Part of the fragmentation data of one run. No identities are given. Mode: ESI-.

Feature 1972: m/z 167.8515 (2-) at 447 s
56.850 1
61.036 1
67.227 1
78.919 19
79.851 1
80.965 3
81.953 1
89.938 1
91.633 1
100.311 1
108.977 1
167.852 100

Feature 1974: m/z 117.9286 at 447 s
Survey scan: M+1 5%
100.926 12
117.929 100

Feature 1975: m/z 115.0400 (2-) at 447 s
71.013 40
71.050 100
97.029 11
97.931 31
115.040 85

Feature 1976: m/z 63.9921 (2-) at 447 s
63.962 2
63.992 100

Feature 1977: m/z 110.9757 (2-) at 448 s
66.596 1
67.691 1
79.957 8
80.965 2
89.580 1
92.769 1
95.934 1
95.952 2
100.562 1
102.770 1
110.976 100

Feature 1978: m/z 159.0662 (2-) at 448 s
63.067 1
71.050 13
71.363 1
73.048 1
78.919 9
84.938 2
85.066 2
91.633 2
91.641 1
99.926 17
105.521 1
114.949 43
115.040 42
115.076 8
116.929 100
123.902 12
143.890 3
144.658 2
159.066 13
165.408 2
178.652 1
179.803 1

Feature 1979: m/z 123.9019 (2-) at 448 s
79.957 4
80.956 1
94.981 3
95.980 2
95.984 1
123.902 100

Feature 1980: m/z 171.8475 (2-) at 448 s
62.510 2
80.917 14
89.603 2
90.904 2
96.960 2
105.974 2
120.025 2
145.603 2
162.868 2
171.848 100
188.858 2

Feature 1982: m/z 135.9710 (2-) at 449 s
79.957 1
80.965 6
105.960 2
109.942 11
135.971 100

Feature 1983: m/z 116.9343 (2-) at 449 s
91.634 6
99.926 100

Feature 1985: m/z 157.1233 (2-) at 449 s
56.112 1
56.484 1
56.529 1
58.836 1
59.026 1
71.387 1
71.596 1
72.787 1
91.633 2
99.009 2
107.972 1
114.934 3
120.786 1
121.291 1
157.123 100
168.731 1
170.075 1

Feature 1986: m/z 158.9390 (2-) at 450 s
59.779 1
69.039 1
71.050 14
72.116 1
74.995 1
78.388 2
78.717 1
78.919 8
80.639 1
84.824 1
99.926 18
114.949 57
115.040 57
115.076 15
116.929 100
117.402 1
123.902 19
128.864 1
129.056 6
131.466 1
143.890 2
158.939 43

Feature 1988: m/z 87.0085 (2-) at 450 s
55.031 10
55.155 10
63.695 11
69.390 12
81.913 12
84.071 11
87.009 100
88.826 11
89.082 11
90.296 13
91.452 12
97.741 14
104.456 12

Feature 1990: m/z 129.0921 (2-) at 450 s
50.243 2
51.250 2
53.147 2
53.255 2
53.794 2
61.060 2
62.427 2
69.827 2
76.878 2
79.990 2
80.833 2
85.029 48
112.180 2
114.417 2
129.092 100
147.476 2

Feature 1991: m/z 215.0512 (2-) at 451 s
53.880 1
56.645 1
56.646 1
57.582 1
59.967 1
64.338 1
65.083 1
66.764 1
68.224 1
68.265 1
71.021 1
71.968 1
76.153 1
80.525 1
81.814 1
87.939 1
94.143 1
109.492 1
110.280 1
178.217 1
204.728 1
215.052 100

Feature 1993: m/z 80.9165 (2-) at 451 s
80.917 100

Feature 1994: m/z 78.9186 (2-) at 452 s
78.919 100

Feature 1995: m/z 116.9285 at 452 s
99.926 12
116.929 100

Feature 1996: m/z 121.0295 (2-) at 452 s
51.756 1
53.343 1
56.909 1
82.489 1
91.633 1
92.027 1
93.035 1
95.727 1
96.518 1
105.941 1
118.848 1
121.030 100
138.214 1

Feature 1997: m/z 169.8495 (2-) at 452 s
50.632 1
75.871 1
78.260 1
78.919 4
79.487 1
80.327 1
80.917 14
83.438 1
87.094 1
103.976 1
105.816 1
126.002 1
134.865 2
140.924 1
169.850 100

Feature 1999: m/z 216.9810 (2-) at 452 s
79.957 1
93.035 12
96.960 10
126.669 1
131.035 2
137.024 100
172.992 4
199.851 1
212.837 1
216.981 11

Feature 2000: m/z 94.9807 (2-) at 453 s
72.485 1
76.970 2
78.485 1
79.957 29
86.111 1
86.144 1
91.633 1
93.480 1
94.981 100
111.436 1
113.368 1

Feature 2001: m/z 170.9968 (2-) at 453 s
53.219 1
55.271 1
55.619 1
55.808 1
58.675 1
65.273 1
70.274 1
74.083 1
90.487 1
94.812 1
96.960 29
96.997 1
97.462 1
127.077 2
127.113 2
136.863 1
142.710 1
145.909 1
170.997 100
181.846 1

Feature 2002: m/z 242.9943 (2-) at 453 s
79.957 47
94.171 5
142.001 21
181.194 5
188.011 5
197.987 28
203.965 8
205.962 37
208.008 25
218.976 26
219.981 16
220.973 100
237.021 44
244.601 5
252.021 63
253.025 7
254.017 9
277.757 5
386.083 5
403.544 5
425.256 5
448.514 6

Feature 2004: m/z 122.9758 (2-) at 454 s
59.013 1
64.970 3
79.957 55
94.981 49
122.976 100

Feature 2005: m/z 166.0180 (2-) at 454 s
61.988 1
79.957 11
80.917 2
80.965 3
100.040 1
102.056 2
106.981 8
124.007 4
166.018 100

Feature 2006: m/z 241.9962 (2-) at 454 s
58.658 1
79.957 27
80.965 2
140.004 12
155.014 2
155.988 6
185.016 7
195.012 1
197.987 16
198.990 1
203.965 36
208.007 17
209.011 1
218.976 100
219.980 6
222.982 1
235.956 2
236.014 4
237.021 30
238.025 5
241.996 11
252.021 60

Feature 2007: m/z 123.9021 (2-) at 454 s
79.957 3
80.957 1
94.981 1
95.984 2
123.902 100

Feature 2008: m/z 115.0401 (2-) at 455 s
71.013 27
71.050 100
97.029 11
97.931 22
115.040 80

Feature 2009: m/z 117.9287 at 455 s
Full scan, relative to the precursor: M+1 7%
100.926 11
117.929 100

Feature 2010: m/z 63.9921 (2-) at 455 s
63.962 2
63.992 100

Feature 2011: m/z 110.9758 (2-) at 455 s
56.396 1
56.792 1
63.902 1
71.901 1
79.957 9
80.965 1
83.092 1
83.235 1
87.936 1
90.934 1
91.632 1
95.305 1
95.935 1
95.952 4
110.976 100
114.771 1
117.965 1
118.592 1
126.079 1

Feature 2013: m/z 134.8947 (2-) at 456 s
52.249 1
54.463 1
56.420 1
56.833 1
71.013 1
71.580 1
74.805 1
74.807 1
78.137 1
81.249 1
81.619 1
81.919 1
85.069 1
91.634 1
97.269 1
109.813 1
134.895 100

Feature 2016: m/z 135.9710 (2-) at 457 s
79.957 1
80.965 9
105.960 3
109.942 11
135.971 100

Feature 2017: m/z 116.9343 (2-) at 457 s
73.029 6
99.926 100

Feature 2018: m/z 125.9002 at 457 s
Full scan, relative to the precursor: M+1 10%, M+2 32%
56.980 1
57.975 1
125.900 100

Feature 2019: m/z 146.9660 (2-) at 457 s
61.988 100
146.966 3

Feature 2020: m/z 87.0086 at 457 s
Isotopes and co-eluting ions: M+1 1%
59.930 9
64.989 11
83.081 11
87.009 100

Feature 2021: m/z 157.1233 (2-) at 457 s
52.343 1
53.612 1
54.094 1
56.351 1
58.144 1
61.353 1
64.596 1
73.791 1
81.199 1
81.727 1
84.043 1
88.020 1
102.583 1
108.725 1
112.955 1
113.061 2
114.934 3
116.935 1
133.691 1
140.676 1
148.949 1
157.123 100

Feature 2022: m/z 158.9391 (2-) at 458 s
68.734 1
71.050 9
84.938 2
85.066 2
97.066 2
99.926 17
106.963 1
114.949 47
115.040 23
115.076 17
116.929 100
123.902 50
129.056 3
137.912 1
143.249 1
143.890 3
158.939 36
171.436 1

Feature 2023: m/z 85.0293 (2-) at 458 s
50.744 4
54.158 4
57.152 4
61.602 4
61.828 4
61.988 4
63.887 4
64.865 3
65.347 4
68.231 4
68.956 5
73.966 4
85.029 100
88.890 4
91.102 4
93.344 5
93.410 4
97.010 5
98.225 5

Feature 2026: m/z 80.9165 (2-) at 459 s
80.917 100
80.965 1

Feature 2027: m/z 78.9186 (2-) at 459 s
63.962 1
78.919 100

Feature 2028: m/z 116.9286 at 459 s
73.029 1
99.926 12
116.929 100

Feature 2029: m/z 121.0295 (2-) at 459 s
53.625 1
74.764 1
85.674 1
91.633 1
92.026 1
102.033 1
105.469 1
106.843 1
116.030 1
121.030 100
125.390 1
127.663 1
128.785 1
130.762 1

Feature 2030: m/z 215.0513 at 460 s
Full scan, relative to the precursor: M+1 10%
59.013 1
84.952 1
122.090 1
140.895 1
151.956 1
153.128 1
215.052 100

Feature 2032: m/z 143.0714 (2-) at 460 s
50.750 2
51.970 2
58.799 2
60.930 2
61.988 3
81.831 2
83.014 3
91.851 2
99.045 5
100.926 18
101.024 5
103.282 2
105.183 2
110.934 6
111.009 100
113.113 2
113.421 2
143.071 72
163.730 3

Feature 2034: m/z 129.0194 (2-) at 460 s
85.029 100
85.066 26
101.061 12
129.019 21
144.819 6

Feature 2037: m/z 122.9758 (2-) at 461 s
59.013 1
64.970 2
78.986 1
79.957 58
94.981 49
122.976 100

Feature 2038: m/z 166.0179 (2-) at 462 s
61.988 1
79.957 13
80.917 1
80.965 3
100.040 1
102.056 3
106.981 8
124.007 3
166.018 100

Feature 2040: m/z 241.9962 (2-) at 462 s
79.957 25
80.965 4
140.004 9
154.143 2
155.015 6
155.989 8
185.015 8
197.987 18
203.965 38
208.007 12
218.976 100
219.980 6
236.013 2
237.021 27
238.024 2
241.996 13
252.021 49
253.024 6
278.461 2
322.006 2
374.790 2
470.429 2

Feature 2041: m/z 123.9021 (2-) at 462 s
79.957 3
80.957 1
95.984 1
123.902 100

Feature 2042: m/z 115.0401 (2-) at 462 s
69.034 3
71.013 28
71.050 100
97.030 13
97.931 24
115.040 73

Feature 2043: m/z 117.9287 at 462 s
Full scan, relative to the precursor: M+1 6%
100.926 10
117.929 100

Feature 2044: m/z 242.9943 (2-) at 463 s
79.957 37
134.989 5
142.001 6
185.016 22
197.987 16
203.966 8
204.970 8
205.962 34
208.008 25
218.976 41
219.980 6
220.973 100
237.022 36
238.024 5
242.996 9
252.021 76
253.024 19
278.395 5
311.801 6
336.415 6
417.214 5
476.113 6

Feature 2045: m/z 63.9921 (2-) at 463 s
63.962 4
63.992 100

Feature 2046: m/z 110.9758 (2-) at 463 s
79.957 9
80.965 3
95.132 1
95.934 2
95.952 3
110.976 100
123.519 1

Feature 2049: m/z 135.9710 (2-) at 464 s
79.957 1
80.965 7
91.632 1
105.960 2
109.942 14
135.971 100

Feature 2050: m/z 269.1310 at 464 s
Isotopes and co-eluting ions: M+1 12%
62.964 100
72.993 3
236.180 3
269.131 50

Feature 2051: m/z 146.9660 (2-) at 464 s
61.988 100
146.966 3

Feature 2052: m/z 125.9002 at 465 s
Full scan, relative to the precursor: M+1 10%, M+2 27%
56.980 1
57.975 1
125.900 100

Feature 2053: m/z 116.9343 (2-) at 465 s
99.926 100

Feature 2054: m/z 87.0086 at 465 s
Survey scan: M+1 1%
60.074 7
63.924 6
87.009 100

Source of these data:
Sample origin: Mus musculus
Instrument: Thermo Exactive Plus Orbitrap
Study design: Mouse bone marrow-derived macrophages were stimulated with LPS, cystine starvation, or both to study a lytic cell death driven by innate immune signaling and metabolic disruption. Polar metabolites were profiled by untargeted HILIC LC-MS in positive and negative modes.
Time: 9 h
Treatment: cystine starvation
Genotype: wild type
Method: HILIC, negative mode
Material: bone marrow-derived macrophages
Data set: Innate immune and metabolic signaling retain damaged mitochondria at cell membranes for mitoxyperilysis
